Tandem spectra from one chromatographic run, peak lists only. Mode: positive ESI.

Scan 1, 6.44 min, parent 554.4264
# Ion m/z;Intensity
95.0910;4660
102.1101;5532
227.1630;4563
283.2664;9999
313.1773;4758
340.3185;9320
341.3296;4660
355.0724;4951
538.3354;4758
551.3463;4758

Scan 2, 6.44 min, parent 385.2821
# Ion m/z;Intensity
50.0312;7834
97.9656;8501
136.0751;7834
159.9684;9002
244.1670;7669
255.1515;8666
266.2347;7669
271.1284;9999
285.0645;7834
340.2325;7504

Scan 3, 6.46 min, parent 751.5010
# Ion m/z;Intensity
183.2088;7461
350.1613;6618
368.3549;9999
385.1984;6618
533.8079;7043
536.9832;7185
537.3903;7185
655.3369;6618
709.3857;6618
711.3634;7745

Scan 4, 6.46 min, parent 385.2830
# Ion m/z;Intensity
92.9066;6337
99.0561;6478
110.1056;9999
141.8842;7600
218.8675;6900
242.9184;6758
271.1382;6195
271.8795;6337
290.9112;7041
297.8813;6617

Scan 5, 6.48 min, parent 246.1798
# Ion m/z;Intensity
189.1172;563
190.1190;526
200.1097;780
214.1197;734
215.1315;1703
216.1378;2680
217.1414;789
230.1533;9999
231.1608;3820
232.1665;563

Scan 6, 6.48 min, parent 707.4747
# Ion m/z;Intensity
127.0358;5597
309.2029;5120
310.1974;6074
449.2436;6074
525.2811;7145
529.5462;5240
537.3910;9999
648.8358;6431
652.9235;6552
678.0923;5477

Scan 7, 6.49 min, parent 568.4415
# Ion m/z;Intensity
102.0907;1225
123.1171;2558
311.2937;6586
312.2958;2231
328.3222;697
368.3524;9999
369.3564;3894
370.3560;851
394.3686;673
566.3732;632

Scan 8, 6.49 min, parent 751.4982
# Ion m/z;Intensity
162.9704;7591
163.0593;7591
181.9178;8330
309.2096;9073
329.2461;9073
368.3486;9999
388.1767;8512
409.2305;8330
491.2811;7960
538.3981;7960

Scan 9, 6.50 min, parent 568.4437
# Ion m/z;Intensity
102.0917;2510
123.1171;2071
311.2938;9999
312.2954;2309
328.3179;541
368.3515;9682
369.3544;1936
370.3498;480
394.3676;532

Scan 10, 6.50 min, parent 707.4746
# Ion m/z;Intensity
243.9460;9269
343.0132;9456
449.7160;9999
463.7698;8001
486.0367;9269
523.2982;8183
537.3906;9456
538.3892;8545
653.8237;7815
664.4626;8183

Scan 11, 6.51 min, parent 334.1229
# Ion m/z;Intensity
115.0161;4375
188.1091;3906
215.1144;3828
240.2776;4296
260.0644;6484
266.1283;9999
279.0906;3828
281.1544;5078
290.1103;5703
311.2884;3984

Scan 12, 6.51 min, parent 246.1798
# Ion m/z;Intensity
100.9748;1821
132.0740;1636
134.0992;1599
161.1258;2081
174.1252;3086
191.9420;1636
195.0984;1784
200.0991;3271
230.1545;9999
232.1728;2304

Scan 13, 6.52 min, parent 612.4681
# Ion m/z;Intensity
83.0239;2304
101.0248;2396
123.1248;2580
133.0822;2212
159.0657;2258
226.1828;2120
311.2916;2350
312.2910;2258
368.3532;9999
369.3553;2719

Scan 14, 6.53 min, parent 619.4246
# Ion m/z;Intensity
108.0798;4953
133.0388;5510
219.1766;5418
240.9577;9999
291.0604;4857
385.1688;6634
437.2333;9064
537.3841;5046
579.3312;7103
581.2657;4765

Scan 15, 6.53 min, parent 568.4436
# Ion m/z;Intensity
102.0912;1876
123.1174;2430
229.9431;957
238.8837;793
311.2945;6713
312.2998;2077
328.3218;881
368.3520;9999
369.3518;3186
394.3759;856

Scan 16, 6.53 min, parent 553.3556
# Ion m/z;Intensity
133.0906;9999
176.9853;8476
213.8902;8642
219.1884;6777
236.1597;7963
301.1307;9320
403.1451;6440
462.8574;6777
529.3445;7289
546.9588;6440

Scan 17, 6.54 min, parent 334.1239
# Ion m/z;Intensity
73.0219;3076
172.1153;4511
188.0982;2922
214.0853;3025
225.0887;3999
238.1002;8666
239.1022;3383
260.0457;5331
266.1255;9999
281.1498;4255

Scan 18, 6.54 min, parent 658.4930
# Ion m/z;Intensity
115.0716;5864
164.0316;6323
300.9741;5976
340.2175;7358
377.1775;4941
385.1729;9999
456.7883;4826
513.0640;6205
551.3198;5058
654.4398;5170

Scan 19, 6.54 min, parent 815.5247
# Ion m/z;Intensity
171.8204;2284
285.1113;2112
299.0570;2156
335.1118;2198
416.0836;2328
537.3939;9999
538.3965;4138
539.4008;2673
573.9708;2112
576.0708;2069

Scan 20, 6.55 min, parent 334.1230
# Ion m/z;Intensity
119.0843;4357
191.0305;2649
225.1455;2649
238.0998;7221
266.1270;9999
267.1212;4316
281.1501;3205
290.1037;3803
299.1672;2392
332.3376;2607

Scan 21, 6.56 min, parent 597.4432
# Ion m/z;Intensity
131.0718;5932
144.9568;5493
164.0979;5053
197.0746;5712
206.0687;5273
216.9840;9999
309.2015;9228
323.0636;5712
385.1675;5493
425.1990;5165

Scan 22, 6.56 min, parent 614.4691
# Ion m/z;Intensity
67.0614;7533
89.0604;7807
133.0828;7397
216.9752;7123
240.9719;8080
267.2813;6161
345.8393;7670
368.3444;9999
385.1689;8217
483.5697;6440

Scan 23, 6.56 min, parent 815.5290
# Ion m/z;Intensity
143.0198;1463
242.0845;1020
243.1634;1042
298.1551;2173
537.0982;1042
537.2735;1175
537.3926;9999
538.3981;3969
540.4087;1108
591.1835;1153

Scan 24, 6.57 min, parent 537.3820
# Ion m/z;Intensity
94.9416;7178
144.9639;9999
154.9161;6283
167.9370;6152
196.1787;6283
221.9553;6925
261.1859;6283
280.1392;6668
362.7113;6925
534.3777;8078

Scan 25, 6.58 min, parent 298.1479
# Ion m/z;Intensity
105.0738;2392
110.0149;2392
123.0814;4145
136.0502;6664
198.0620;3332
213.0750;2905
214.0853;4101
242.0912;9999
254.1064;2392
282.1304;3161

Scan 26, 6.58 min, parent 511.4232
# Ion m/z;Intensity
115.0226;516
120.0588;528
121.0646;9999
122.0663;1379
143.0161;1078
242.1278;4585
243.1359;1005

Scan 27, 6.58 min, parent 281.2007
# Ion m/z;Intensity
108.0881;4582
114.0916;5102
133.8688;6459
139.9892;3957
147.9193;5000
148.9353;4375
149.0258;9999
150.0328;4792
161.0374;4687
192.8863;4480

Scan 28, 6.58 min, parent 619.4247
# Ion m/z;Intensity
134.9464;4074
149.1443;3779
158.9754;3852
160.9920;3927
240.9599;9999
242.9544;4074
361.1588;3779
361.1891;6519
538.4921;4296
577.3258;5410

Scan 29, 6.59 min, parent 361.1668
# Ion m/z;Intensity
60.8878;3093
133.0647;9999
134.0716;2597
134.0877;2541
189.1282;6186
202.1531;2597
230.0035;2983
294.6880;2651
313.2088;2983
359.2452;2983

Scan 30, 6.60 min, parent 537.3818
# Ion m/z;Intensity
196.9909;4097
234.9946;5695
253.0100;3472
295.8408;3542
303.1360;4652
368.3319;3680
369.1977;4167
385.1700;4515
403.2054;3820
534.3937;9999

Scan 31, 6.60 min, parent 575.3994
# Ion m/z;Intensity
168.9342;5594
222.9598;5832
240.9622;9999
242.9680;5237
261.1797;6307
311.1904;5713
364.0851;5594
422.1348;6070
449.9951;5356
573.3706;5356

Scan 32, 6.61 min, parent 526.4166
# Ion m/z;Intensity
133.0854;9999
177.1205;6713
184.1340;7856
243.1759;7001
283.1656;6000
310.1975;6713
311.2802;7143
365.3546;7001
421.1743;6284
491.8379;7143

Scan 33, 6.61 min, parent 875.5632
# Ion m/z;Intensity
177.0861;769
184.8911;854
361.1752;2905
362.1789;1681
537.3971;9999
538.4023;4558
539.3853;826
539.4263;1211
552.8354;798
556.2852;726

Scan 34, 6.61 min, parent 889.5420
# Ion m/z;Intensity
159.1140;2389
303.6977;3278
373.2376;2612
374.2495;2333
377.1687;2444
378.1874;2333
492.9553;2722
537.3923;9999
538.3848;3667
704.1072;2556

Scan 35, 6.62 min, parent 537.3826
# Ion m/z;Intensity
107.9765;5831
212.1474;5831
295.1873;6308
362.7115;6902
369.2077;9999
377.2590;6308
397.0186;6070
425.1376;5831
453.4470;6070
530.8068;6308

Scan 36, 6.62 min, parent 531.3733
# Ion m/z;Intensity
116.0217;4454
143.0190;9999
144.0214;4751
161.0249;5048
185.9318;5147
233.2297;4255
252.7821;4553
294.1076;4354
308.0908;4949
351.3019;4255

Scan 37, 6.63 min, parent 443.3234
# Ion m/z;Intensity
138.1070;7457
175.9622;7935
203.1705;7778
209.1028;8250
278.2470;7778
317.2517;8571
331.7720;8885
333.7980;7935
380.6609;9999
441.3185;9521

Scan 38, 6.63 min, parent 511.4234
# Ion m/z;Intensity
115.0632;735
121.0642;9999
143.0154;1207
151.9724;763
172.0241;763
219.2074;679
242.1295;4231
243.1326;1110
349.1266;763
509.4012;763

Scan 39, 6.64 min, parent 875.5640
# Ion m/z;Intensity
209.8172;4167
284.8159;3332
361.2120;3940
365.1378;3635
365.2938;3332
514.5442;4318
537.3917;9999
538.3984;8637
603.7598;3408
671.9700;3940

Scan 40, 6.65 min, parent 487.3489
# Ion m/z;Intensity
146.1091;6666
164.1564;9999
165.9233;7272
178.1336;6666
215.1406;9087
233.0683;8332
234.9926;6819
277.1222;6513
399.1823;7272
475.7577;7120

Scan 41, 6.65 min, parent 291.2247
# Ion m/z;Intensity
95.0472;1328
115.0524;1504
146.1067;2098
161.0954;1399
165.1525;1573
167.0379;1328
178.0459;1783
179.1057;9999
180.1068;3076
200.8505;1573

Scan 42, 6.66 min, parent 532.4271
# Ion m/z;Intensity
104.8596;4810
105.0002;4039
140.0574;5676
143.0159;9999
193.0770;4136
224.8795;5000
229.1860;5000
237.0015;4616
397.9028;4425
495.3792;4136

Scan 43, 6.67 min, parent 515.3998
# Ion m/z;Intensity
89.0026;3156
115.0185;2654
121.0618;2715
122.0691;2595
133.0334;2242
143.0158;9999
145.0128;3069
149.1295;1651
161.0245;2595
413.4000;1711

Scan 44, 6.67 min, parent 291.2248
# Ion m/z;Intensity
95.0443;2712
129.1600;3108
146.1140;2993
156.8593;2993
161.0939;6269
179.1046;9999
180.1155;3332
202.0709;2768
248.2109;3051
260.1382;3164

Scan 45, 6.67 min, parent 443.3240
# Ion m/z;Intensity
149.0251;9999
151.0902;9605
157.1012;9211
227.0937;8823
239.1759;8823
261.1278;8823
359.0774;8823
369.2636;9017
369.9911;8823
403.1798;9211

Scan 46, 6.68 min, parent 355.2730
# Ion m/z;Intensity
111.0590;6964
124.1339;9286
127.1210;8037
156.0030;8927
162.9982;9999
163.0439;7501
215.1231;7141
218.2023;9999
297.3589;8391
338.3586;7141

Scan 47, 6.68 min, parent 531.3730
# Ion m/z;Intensity
84.8713;4504
97.0084;5224
143.0139;9999
217.8760;4593
262.1162;4953
301.1083;4593
329.2025;4233
389.2555;4593
455.2579;4772
477.3872;4953

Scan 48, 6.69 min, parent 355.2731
# Ion m/z;Intensity
110.0921;6441
125.0938;7116
152.8151;9150
161.0804;6947
185.0587;6610
267.1707;7627
272.0368;9150
279.1373;7458
293.1354;9999
353.1245;7284

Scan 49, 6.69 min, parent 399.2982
# Ion m/z;Intensity
121.0926;7416
125.1116;7070
161.0980;6895
224.9006;9658
227.1358;9307
278.2899;9824
285.1786;8274
311.8682;8274
314.2241;6554
366.2451;9999

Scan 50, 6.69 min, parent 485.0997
# Ion m/z;Intensity
103.0960;9364
149.1272;7143
201.0086;9047
272.1911;9047
288.2083;7616
300.7977;8886
301.0567;9203
354.9596;9999
368.3202;7143
441.4228;7299

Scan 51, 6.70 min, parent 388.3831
# Ion m/z;Intensity
91.0587;3178
110.0754;3064
143.0960;2832
147.1215;2658
159.1009;2890
224.8558;3642
245.2192;3525
296.3309;9999
303.1947;3005
327.2303;3005

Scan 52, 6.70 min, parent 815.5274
# Ion m/z;Intensity
157.1038;1127
237.0507;1127
289.9240;1201
301.1327;1960
302.1524;1446
304.8953;1152
336.9215;1127
537.3957;9999
538.3908;5810
736.2112;1372

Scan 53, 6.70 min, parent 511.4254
# Ion m/z;Intensity
115.0199;4892
117.0917;3525
119.0190;3166
121.0646;5107
122.0714;3381
143.0159;9999
176.1416;3596
230.0156;3166
312.2901;3166
414.1817;4460

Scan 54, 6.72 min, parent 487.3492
# Ion m/z;Intensity
144.9735;9999
160.8834;8548
223.8779;7582
241.8089;7582
297.7608;7422
305.1838;7096
320.0655;8228
397.8039;7582
468.4323;7096
472.0751;8062

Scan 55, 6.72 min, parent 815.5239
# Ion m/z;Intensity
184.0826;984
284.1879;1373
334.1361;1213
399.1866;1007
407.1313;1099
428.3938;1007
508.8709;1099
537.3958;9999
538.3992;3569
539.3762;984

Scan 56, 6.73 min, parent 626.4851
# Ion m/z;Intensity
95.0929;3291
102.0960;3291
160.0639;2856
311.2924;3291
340.3644;2732
348.1267;3105
358.9570;2795
363.2195;3044
368.3468;9999
369.3600;3044

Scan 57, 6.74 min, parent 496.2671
# Ion m/z;Intensity
61.0836;1372
168.9652;9999
169.9675;1671
170.9189;1396
170.9624;7133
240.0409;1745
242.0370;4787
283.2626;7280
284.2688;3266
496.2734;1446

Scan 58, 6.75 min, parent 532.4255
# Ion m/z;Intensity
105.0003;6000
105.0697;5000
109.1003;5556
143.0150;9999
205.1269;5668
219.1737;5776
261.0058;5444
320.8778;5331
385.1721;5112
479.4815;5776

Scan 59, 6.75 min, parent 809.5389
# Ion m/z;Intensity
135.1176;8331
217.0924;8748
296.1419;8331
333.2743;8539
359.1530;8748
538.4075;8331
539.3990;8748
602.3174;8122
767.8561;8956
806.7170;9999

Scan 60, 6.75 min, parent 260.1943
# Ion m/z;Intensity
174.1063;802
203.1324;916
217.1438;764
228.1395;955
229.1452;850
230.1541;2311
235.1201;707
244.1687;9999
245.1755;4068
246.1766;1003

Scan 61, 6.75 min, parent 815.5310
# Ion m/z;Intensity
107.9640;1872
274.1781;1793
440.7790;2032
458.3423;1832
508.7675;1952
537.3927;9999
538.4000;5019
539.3924;2231
540.3920;2032
813.5484;2907

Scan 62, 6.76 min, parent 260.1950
# Ion m/z;Intensity
217.1414;490
228.1355;1046
229.1443;1007
230.1505;2344
235.1213;803
244.1700;9999
245.1761;4737
246.1794;793

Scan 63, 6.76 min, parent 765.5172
# Ion m/z;Intensity
249.1528;3629
304.1869;3481
407.1275;3629
487.3940;3629
520.0079;3407
537.3877;9999
646.9464;3111
711.0533;3111
747.7922;3333
762.4500;3333

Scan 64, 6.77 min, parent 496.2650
# Ion m/z;Intensity
168.9638;9999
170.9624;6254
184.8875;3452
240.0392;3549
242.0300;2442
283.2603;3974
284.2695;2378
339.3244;2605
340.3290;2834
396.3858;3452

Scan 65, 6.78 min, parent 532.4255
# Ion m/z;Intensity
143.0169;9862
144.9664;6113
188.9619;5834
234.9868;6806
303.1117;7778
309.1117;6664
318.8916;6806
327.9510;6113
385.1696;9999
407.7663;5971

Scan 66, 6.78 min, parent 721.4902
# Ion m/z;Intensity
297.2837;9381
309.1992;8566
397.3874;8974
400.1417;8566
449.3703;9795
489.1136;8566
608.4196;9795
685.4775;9999
689.6945;8770
705.5760;9999

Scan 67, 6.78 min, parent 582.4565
# Ion m/z;Intensity
102.0917;2131
115.0387;1295
123.1179;1247
170.9451;751
253.1430;738
311.2935;8935
312.2944;1271
368.3526;9999
369.3542;3620
394.3675;1295

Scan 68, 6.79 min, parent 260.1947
# Ion m/z;Intensity
102.1424;1557
132.0778;1476
174.8998;1612
184.1152;1448
228.1372;1394
230.1473;3525
237.9865;1366
239.1393;1476
244.1686;9999
245.1764;7021

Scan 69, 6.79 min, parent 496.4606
# Ion m/z;Intensity
168.9635;6865
170.9618;5122
242.0338;4157
283.2652;5419
339.3264;6264
340.3248;7953
356.3534;3855
396.3804;9999
397.3866;4638
398.3818;3916

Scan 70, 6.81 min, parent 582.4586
# Ion m/z;Intensity
80.1155;587
95.0879;700
102.0923;3137
115.0388;1400
123.1167;2269
311.2944;9125
312.2968;1863
368.3517;9999
369.3521;4074
370.3640;612

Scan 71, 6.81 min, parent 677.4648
# Ion m/z;Intensity
184.8814;3700
321.2166;3622
395.8967;3622
458.5171;3622
495.2422;3937
537.3942;9999
538.4046;4724
567.3334;3622
620.3384;4094
659.5211;3937

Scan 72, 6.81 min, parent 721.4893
# Ion m/z;Intensity
143.0150;8263
199.7605;8653
352.8889;7880
368.3393;7880
385.2059;9609
533.3223;8461
537.3929;9418
571.3511;8461
604.4687;9999
696.3118;7880

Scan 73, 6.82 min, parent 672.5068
# Ion m/z;Intensity
133.0834;9999
175.0971;4575
248.8857;4787
386.2496;4680
481.2692;6274
534.3110;4680
537.3907;6596
572.8555;5000
605.4037;5317
668.9083;6064

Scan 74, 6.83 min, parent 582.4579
# Ion m/z;Intensity
102.0898;3901
115.0399;992
123.1173;1809
128.1081;778
184.8881;858
242.9514;1072
311.2939;9999
312.2949;2856
368.3498;8617
369.3549;3164

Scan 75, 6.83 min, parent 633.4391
# Ion m/z;Intensity
109.1003;6571
123.1159;6999
205.1211;7141
220.1736;8573
234.1787;7861
250.9592;7861
437.2231;9999
437.2516;6714
503.1844;7569
610.0648;8146

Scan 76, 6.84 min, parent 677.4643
# Ion m/z;Intensity
182.9743;6715
219.1648;8000
239.8135;8573
409.3712;8141
481.2707;8859
526.8561;7001
537.3939;9572
574.0421;9999
607.4228;6855
675.0840;7141

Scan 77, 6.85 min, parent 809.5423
# Ion m/z;Intensity
156.9491;2168
177.0673;2212
226.9444;2257
279.1072;2035
293.0262;1903
321.2022;1947
468.1564;1858
537.3875;5351
555.1255;2035
809.5526;9999

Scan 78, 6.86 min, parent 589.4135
# Ion m/z;Intensity
234.9960;8217
290.9248;8035
310.2116;8217
317.2128;9822
358.7537;8217
442.4692;8217
465.3577;9108
532.6887;8394
541.2441;8394
574.4244;9999

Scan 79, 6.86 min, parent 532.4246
# Ion m/z;Intensity
80.9551;1982
101.0870;2413
115.0206;1982
119.0795;1982
139.1100;2544
143.0146;9999
301.1467;2026
321.9200;1982
405.2022;2328
483.4519;2112

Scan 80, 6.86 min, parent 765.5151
# Ion m/z;Intensity
139.9587;3917
232.9167;4168
242.9308;4501
250.1752;3666
354.2478;4000
375.3093;3752
537.3828;9999
537.3947;6168
538.3998;4250
763.7094;4419

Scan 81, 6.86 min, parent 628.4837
# Ion m/z;Intensity
217.1190;7192
234.9960;8598
293.2413;7719
319.2615;7192
354.8549;7895
425.7617;9120
491.3613;7367
568.4390;8422
576.8837;9999
590.4291;8598

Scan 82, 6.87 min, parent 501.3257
# Ion m/z;Intensity
119.9717;9018
164.9175;7845
201.1076;8629
208.0307;9999
275.1283;9413
277.1411;7845
284.2653;8036
297.2083;9999
398.1656;9999
499.4017;7845

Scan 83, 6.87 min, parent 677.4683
# Ion m/z;Intensity
107.9682;3779
189.8852;3543
249.9767;3621
450.2739;3543
466.7284;3464
497.8017;4568
537.3923;9999
597.5210;3621
626.0430;4647
677.4727;6456

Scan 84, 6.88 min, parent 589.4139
# Ion m/z;Intensity
131.0901;6533
172.0685;6665
337.7187;9999
339.9906;6800
376.8919;7467
388.2554;5998
393.2253;8266
423.8378;6932
471.3364;6265
510.2462;5998

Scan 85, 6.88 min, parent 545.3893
# Ion m/z;Intensity
120.9770;7568
329.1056;6889
349.1790;9325
349.2160;6620
368.9702;6889
389.8886;6889
447.3518;7294
476.4274;7026
505.3484;9999
516.2659;7294

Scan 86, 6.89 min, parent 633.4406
# Ion m/z;Intensity
95.0853;8165
161.1007;8501
166.0595;8997
177.1629;7835
205.9289;7499
283.2528;9999
304.9998;7835
305.2537;8165
435.2683;7664
590.4582;7835

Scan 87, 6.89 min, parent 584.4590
# Ion m/z;Intensity
102.0919;8988
143.9880;4221
184.8884;4311
212.1619;4404
307.2076;4863
311.2901;7890
345.1551;4677
368.3537;9999
541.4387;6327
582.4041;5043

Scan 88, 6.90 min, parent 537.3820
# Ion m/z;Intensity
115.8972;4233
143.0125;4233
192.1819;3723
234.9948;3504
275.0222;3504
286.2651;3797
369.2003;9999
373.2221;3504
404.8732;4163
494.2458;3504

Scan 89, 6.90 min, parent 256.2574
# Ion m/z;Intensity
57.0247;1428
116.1125;2702
143.0744;1366
158.1482;1522
164.8815;1366
170.0975;1366
198.1236;1645
213.2385;1583
230.8977;1460
256.2597;9999

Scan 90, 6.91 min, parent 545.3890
# Ion m/z;Intensity
117.0249;9999
133.0869;8257
234.2670;8257
273.0322;7303
293.8854;7303
349.1873;8257
437.4088;8096
494.0777;7936
536.8856;9050
541.0350;8096

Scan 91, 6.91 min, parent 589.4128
# Ion m/z;Intensity
116.0601;7501
133.1030;7669
170.0482;8670
189.2299;8670
391.8279;7998
393.2238;7333
468.3889;9831
485.5760;9999
555.2755;7669
584.1962;7501

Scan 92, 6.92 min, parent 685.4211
# Ion m/z;Intensity
160.1041;1803
179.2164;2376
257.7584;1721
317.7300;1803
407.0588;1885
537.3710;1885
655.2442;1968
655.9271;1803
683.4355;1885
685.4310;9999

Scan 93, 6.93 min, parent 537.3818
# Ion m/z;Intensity
146.9887;6412
171.1167;6795
216.9823;6666
340.7722;6666
369.2039;9999
403.3131;6537
403.6769;6924
409.3553;7310
442.7494;6412
447.2209;6412

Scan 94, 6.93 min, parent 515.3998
# Ion m/z;Intensity
115.0212;1551
115.0738;1191
143.0158;9999
161.0277;2326
177.1601;1246
227.1599;1163
228.1449;1246
261.1342;1302
307.1062;1191
328.3222;1274

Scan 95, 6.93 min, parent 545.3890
# Ion m/z;Intensity
104.9983;5857
107.0827;6288
208.8581;7716
323.1673;6428
324.1341;7573
325.1849;6428
331.1188;6144
437.1469;6144
543.3928;9999
543.5151;7860

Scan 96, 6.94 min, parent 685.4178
# Ion m/z;Intensity
164.0724;3983
170.1677;4307
172.0997;3902
184.8828;3902
219.1590;3496
298.0372;5040
333.1145;3819
354.0986;9999
356.0946;4145
682.1306;4064

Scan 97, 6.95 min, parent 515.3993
# Ion m/z;Intensity
100.0471;1457
104.9984;1778
110.9732;1516
115.0246;3818
134.0279;1720
143.0157;9999
144.0184;2419
179.0356;1487
217.1690;1516
351.0671;1894

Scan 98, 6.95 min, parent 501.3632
# Ion m/z;Intensity
107.0849;9999
123.1161;7796
186.0893;9151
261.1426;8303
303.1570;9833
323.2070;7967
333.0786;9317
345.1219;8644
392.0296;8303
425.2568;7967

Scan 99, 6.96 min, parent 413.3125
# Ion m/z;Intensity
107.0870;7964
169.0921;7286
191.1820;8303
196.0953;7964
217.1078;8134
219.0208;9999
327.0687;9321
371.2371;7456
386.7040;8473
410.3960;7795

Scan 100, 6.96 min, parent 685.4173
# Ion m/z;Intensity
179.0915;6955
179.1821;6522
203.1223;7822
246.8523;6955
260.8553;7683
374.1612;6522
395.2598;6522
493.2693;6809
539.4122;7822
683.4329;9999

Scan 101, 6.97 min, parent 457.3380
# Ion m/z;Intensity
112.9613;7794
118.9948;9661
149.1614;7966
190.1870;8642
199.0074;8814
257.0850;8642
429.3834;9827
454.8255;8814
455.0675;9999
455.6621;8476

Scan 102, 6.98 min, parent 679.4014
# Ion m/z;Intensity
219.1842;4569
323.1796;3859
345.3547;2486
368.2517;2486
463.1962;2436
537.3942;5736
607.4236;2486
677.3998;9999
677.4572;2893
677.5006;4619

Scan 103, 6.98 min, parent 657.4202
# Ion m/z;Intensity
149.0600;3537
163.1109;5107
219.1747;2798
259.1697;9604
260.1739;2383
267.1208;9999
323.1839;8647
324.1885;3537
415.1760;5126
527.3028;2634

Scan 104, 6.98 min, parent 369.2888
# Ion m/z;Intensity
59.0246;4779
84.0136;4563
151.0317;5326
158.0984;5000
172.1077;5758
183.9018;5542
192.9666;4453
257.2574;9999
311.1869;4563
318.2380;6847

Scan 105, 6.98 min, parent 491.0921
# Ion m/z;Intensity
133.0779;4777
165.0556;4777
188.1530;4602
240.0525;4956
241.0331;5307
242.1559;4777
310.1064;4868
357.1027;5131
390.0485;9999
392.0478;5400

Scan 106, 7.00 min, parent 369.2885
# Ion m/z;Intensity
67.0174;9999
145.0479;8073
153.0761;9807
161.1284;7690
184.1151;7690
199.1562;7881
265.1057;7881
298.2179;9225
313.3252;9417
314.3336;8265

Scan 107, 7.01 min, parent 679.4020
# Ion m/z;Intensity
136.9050;5756
384.1443;5190
439.2081;6225
454.9061;4621
469.3117;5566
495.2525;6415
537.3893;9433
551.3141;4812
607.3891;6318
677.4433;9999

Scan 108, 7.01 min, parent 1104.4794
# Ion m/z;Intensity
159.9507;4145
223.8959;3741
232.7800;4390
281.1262;3820
317.1205;5609
349.1750;3741
359.1385;9999
537.3989;5445
538.3884;3902
788.4158;4472

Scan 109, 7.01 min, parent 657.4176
# Ion m/z;Intensity
122.0963;3554
189.0796;3481
194.8930;4148
200.1152;3186
252.8833;3554
259.1746;9999
377.1507;3408
495.3311;3481
574.3411;3999
599.4003;3925

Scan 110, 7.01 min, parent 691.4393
# Ion m/z;Intensity
146.9574;8331
158.9579;9448
159.0985;8890
274.2079;8331
325.1133;9999
325.2712;7777
333.8853;7592
355.2524;7592
411.2907;7777
618.4613;7407

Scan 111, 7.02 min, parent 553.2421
# Ion m/z;Intensity
161.1106;4047
219.1088;3888
224.0685;3967
259.1408;4047
296.1315;3729
298.3483;4126
310.2112;3967
419.1884;9999
420.1846;4126
551.3519;3967

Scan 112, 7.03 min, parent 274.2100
# Ion m/z;Intensity
174.0941;467
230.1512;741
242.1547;547
243.1605;1208
244.1676;1284
245.1692;808
249.1331;724
258.1851;9999
259.1901;5509
260.1935;1094

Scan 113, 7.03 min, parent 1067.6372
# Ion m/z;Intensity
190.7691;402
247.0490;416
419.1818;491
537.3905;484
552.0022;423
553.2536;9999
554.2578;4304
555.2548;1173

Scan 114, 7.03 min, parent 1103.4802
# Ion m/z;Intensity
333.0926;5037
359.1400;9999
360.1458;4349
537.3965;7020
553.2555;4731
554.2632;6107
569.2281;4198
583.2106;4044
627.0187;4044
1101.8134;4121

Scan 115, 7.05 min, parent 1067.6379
# Ion m/z;Intensity
346.7957;2175
373.3601;2092
403.2287;2051
419.1817;3891
537.3965;3640
553.2553;9999
553.3671;3054
554.2591;6821
555.2583;2259
862.9343;1966

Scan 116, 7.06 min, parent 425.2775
# Ion m/z;Intensity
145.0261;9614
145.1076;9999
202.1020;7307
240.1680;8461
263.2710;7502
313.2120;8076
331.1699;7692
385.1860;7307
401.2488;7692
422.2650;7118

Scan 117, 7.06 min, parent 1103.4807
# Ion m/z;Intensity
181.0499;2280
184.8907;1880
310.0463;1839
360.1346;3159
431.3564;1960
537.3920;2959
538.3900;2719
554.3736;2040
803.4127;2600
1103.4961;9999

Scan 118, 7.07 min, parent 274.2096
# Ion m/z;Intensity
75.1030;876
90.8802;1181
127.0694;857
230.1615;1047
231.1488;895
244.1681;2229
256.1728;1086
258.1850;7216
259.1932;3903
274.2123;9999

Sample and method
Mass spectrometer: maXis
Dose: 10 µM
Extract: methanol
Run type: standard
Title: NIH Pharmacologically Active Library
